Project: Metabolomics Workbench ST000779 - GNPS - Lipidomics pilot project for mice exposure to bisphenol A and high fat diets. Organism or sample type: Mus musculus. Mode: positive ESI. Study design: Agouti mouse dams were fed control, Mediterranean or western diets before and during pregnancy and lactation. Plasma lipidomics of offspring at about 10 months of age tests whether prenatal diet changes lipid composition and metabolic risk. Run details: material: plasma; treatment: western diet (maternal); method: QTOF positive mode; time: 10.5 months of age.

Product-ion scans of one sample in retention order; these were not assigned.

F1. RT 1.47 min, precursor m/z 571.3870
184.074:999 185.076:159 552.350:23 553.350:68 569.562:14

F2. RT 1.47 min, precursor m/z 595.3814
184.074:515 185.077:115 479.267:10 535.292:14 553.356:48 569.555:15 570.354:44 571.360:999 595.383:603

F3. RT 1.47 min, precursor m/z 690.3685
184.074:353 401.193:12 478.328:26 496.341:999 553.350:17 570.359:13 571.360:316 595.315:77 595.384:530 630.194:78 632.176:20 690.368:228

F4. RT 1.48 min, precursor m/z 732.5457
89.061:12 133.086:18 177.112:29 184.074:128 221.138:13 265.167:7 478.330:16 496.341:456 503.309:7 547.333:150 570.368:6 571.361:69 595.297:5 595.312:15 595.380:133 614.184:50 616.173:6 630.197:41 632.175:7 672.138:8 672.237:17 690.211:8 690.238:8 690.371:81 690.527:57 715.517:13 715.543:7 730.236:8 732.550:999

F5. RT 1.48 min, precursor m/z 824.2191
177.112:22 184.073:18 496.343:181 503.311:15 547.336:163 571.357:32 595.305:12 595.384:52 614.183:72 616.174:13 630.192:169 632.169:10 690.208:18 690.369:40 690.513:21 715.527:25 732.404:15 732.457:11 732.549:999 807.545:14 824.222:163

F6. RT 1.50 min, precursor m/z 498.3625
86.098:16 104.107:20 184.074:999 185.077:488 186.078:386 247.204:13 291.232:14 315.182:87 315.282:13 400.343:35 441.323:226 458.350:174 463.305:766 480.336:117 496.779:25

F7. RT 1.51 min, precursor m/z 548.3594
104.107:17 105.111:5 162.957:5 184.074:203 185.077:80 186.077:43 258.110:5 313.283:8 337.282:6 405.242:8 419.187:9 461.250:9 475.224:55 478.267:7 502.331:36 518.326:14 520.339:401 530.352:56 531.380:40 534.298:242 546.636:14 548.363:999

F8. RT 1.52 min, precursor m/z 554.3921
104.108:11 184.074:237 478.332:47 496.342:999 520.341:23 534.295:16 548.363:115 551.359:133 554.395:88

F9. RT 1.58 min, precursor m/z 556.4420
89.061:31 104.108:9 133.086:50 177.112:69 184.074:296 221.138:16 265.162:9 283.175:19 327.203:15 363.294:10 371.229:399 480.339:13 497.347:31 498.347:231 528.346:152 539.415:52 546.358:869 546.416:11 554.698:9 556.444:999

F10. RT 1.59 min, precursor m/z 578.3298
104.108:30 177.118:20 184.072:13 327.213:23 371.227:236 478.339:14 480.317:50 480.337:14 480.358:15 498.321:28 498.348:198 502.247:22 502.334:12 520.337:49 528.338:20 528.361:11 539.415:29 544.401:13 546.358:269 554.689:13 556.443:699 561.315:43 561.399:999 578.330:288

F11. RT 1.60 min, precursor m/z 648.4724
177.110:24 184.072:27 221.140:16 265.160:12 305.254:18 371.205:11 371.223:15 415.254:117 459.281:194 496.336:11 518.322:32 546.352:10 556.435:10 561.406:12 578.324:10 578.353:11 600.325:26 600.463:554 627.485:23 631.456:35 644.184:15 644.323:51 644.495:999 648.472:214

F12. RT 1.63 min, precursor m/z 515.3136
86.098:11 104.107:122 162.947:34 184.073:88 185.077:42 186.078:57 187.081:13 240.100:25 313.274:57 314.276:18 316.950:14 419.187:27 419.258:14 431.187:37 449.198:37 475.216:31 478.263:46 478.330:247 479.335:53 481.339:92 485.777:13 497.345:67 499.350:999 515.314:267

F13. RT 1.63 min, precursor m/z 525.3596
162.946:27 180.960:18 184.074:308 185.076:179 186.077:223 187.081:49 192.959:10 240.098:16 260.920:11 290.936:19 295.199:10 296.949:8 313.202:19 313.275:46 316.954:12 334.962:18 346.005:14 376.026:10 419.190:24 419.258:24 431.180:19 449.204:51 475.215:10 478.246:24 478.267:33 478.332:153 478.375:12 479.333:20 481.335:8 485.778:56 496.348:13 499.354:126 507.359:28 515.313:615 515.820:19 525.366:999

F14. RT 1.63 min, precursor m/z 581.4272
86.097:58 184.073:459 185.076:30 387.291:11 493.270:14 510.354:25 515.313:25 522.358:42 523.360:298 552.347:150 570.358:999 581.430:318

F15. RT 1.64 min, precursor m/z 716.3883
184.073:288 478.332:99 496.342:999 504.345:17 515.315:16 522.358:623 599.437:20 690.375:83 716.386:123

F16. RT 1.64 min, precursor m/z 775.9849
104.107:33 184.073:228 240.103:13 339.299:14 431.166:12 478.330:69 496.339:639 504.343:49 515.313:47 522.356:999 617.168:11 675.197:16 690.370:84 716.333:15 716.386:136 743.283:10 775.990:47

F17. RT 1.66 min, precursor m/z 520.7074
104.108:27 146.982:27 184.073:122 313.274:145 415.224:24 459.249:999 460.253:22 461.255:79 502.330:24 518.323:732

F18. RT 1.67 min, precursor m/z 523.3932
86.098:21 104.108:55 105.111:15 125.000:19 184.074:999 185.076:317 340.293:22 459.252:45 461.254:17 505.350:208 518.323:44 520.336:79 521.707:31

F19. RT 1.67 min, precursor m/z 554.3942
104.107:25 184.074:213 185.077:23 478.330:66 494.776:10 496.341:999 505.349:17 523.361:104 554.393:85

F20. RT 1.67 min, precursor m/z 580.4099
184.074:418 313.276:17 478.332:93 496.341:822 504.347:43 522.357:999 523.363:18 554.393:32 580.412:73

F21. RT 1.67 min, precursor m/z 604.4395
184.074:343 447.266:13 478.333:38 496.340:293 504.347:69 522.359:999 528.340:11 546.357:78 554.396:13 580.167:14 580.372:33 580.412:62 587.408:26 604.442:131

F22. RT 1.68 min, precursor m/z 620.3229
104.108:34 162.948:11 184.073:133 321.212:33 339.217:23 426.361:18 445.196:21 447.259:16 457.204:31 475.218:14 478.334:57 496.342:307 501.214:11 504.257:26 504.282:35 504.342:67 522.357:973 528.349:11 544.335:22 546.356:159 554.393:18 560.299:110 580.366:63 580.407:88 587.417:64 604.319:16 604.350:87 604.409:27 604.442:241 616.164:11 618.362:16 620.323:999

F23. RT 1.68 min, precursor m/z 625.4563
104.108:151 184.072:32 321.213:31 339.219:27 426.360:20 445.204:39 457.211:12 475.211:47 478.328:27 496.338:121 501.229:21 504.279:74 504.343:23 522.306:11 522.357:386 546.352:53 554.402:19 560.302:96 561.170:12 580.350:22 580.381:12 580.416:12 587.402:19 587.425:22 604.339:47 604.357:10 604.396:9 604.444:97 620.170:14 620.199:10 620.274:11 620.322:662 620.378:12 620.395:31 620.439:22 625.456:999

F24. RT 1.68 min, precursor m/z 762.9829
104.108:28 184.073:16 313.270:10 321.206:13 445.198:16 475.212:37 478.326:42 496.338:68 501.231:11 504.277:54 504.351:18 522.355:195 546.361:17 560.307:49 580.373:21 580.406:12 604.442:45 620.151:12 620.326:348 620.373:14 620.408:13 623.478:10 625.329:13 625.374:20 625.456:999

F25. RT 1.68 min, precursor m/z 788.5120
104.107:16 184.072:20 313.280:9 419.185:7 449.198:20 475.216:14 478.264:25 478.330:21 496.334:27 504.272:6 504.350:26 522.358:80 528.327:6 534.288:33 555.172:7 560.302:20 594.324:5 594.353:12 594.373:9 604.442:13 604.464:5 620.326:152 620.395:7 625.227:9 625.281:11 625.365:9 625.458:307 728.319:95 762.492:9 762.559:5 762.982:28 786.006:7 788.512:999

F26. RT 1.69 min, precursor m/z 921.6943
419.187:25 426.359:427 449.193:19 475.221:11 478.268:29 490.098:8 496.337:23 518.339:8 522.353:21 534.287:27 594.304:9 604.447:11 620.324:26 625.454:94 625.491:10 728.320:76 729.434:10 762.990:39 788.343:8 788.515:722 788.589:15 788.628:12 789.023:14 918.767:10 921.696:999

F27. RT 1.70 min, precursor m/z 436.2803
89.058:65 155.008:133 282.282:154 290.158:117 332.167:927 332.190:42 375.185:89 376.182:45 436.283:999

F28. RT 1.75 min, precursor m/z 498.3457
104.108:38 105.112:14 166.062:22 184.074:907 185.076:82 186.078:53 258.111:16 313.275:79 419.260:33 478.331:233 480.337:62 496.342:865 498.348:999

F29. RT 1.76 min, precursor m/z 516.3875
184.073:498 305.248:16 327.294:14 359.207:34 492.345:45 496.343:22 498.346:42 499.367:60 510.287:12 510.356:999 516.389:106

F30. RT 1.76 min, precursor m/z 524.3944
86.098:35 104.108:229 105.111:85 184.074:999 185.077:448 186.078:313 341.297:54 447.279:32 504.346:27 506.353:683 510.356:66 522.711:93
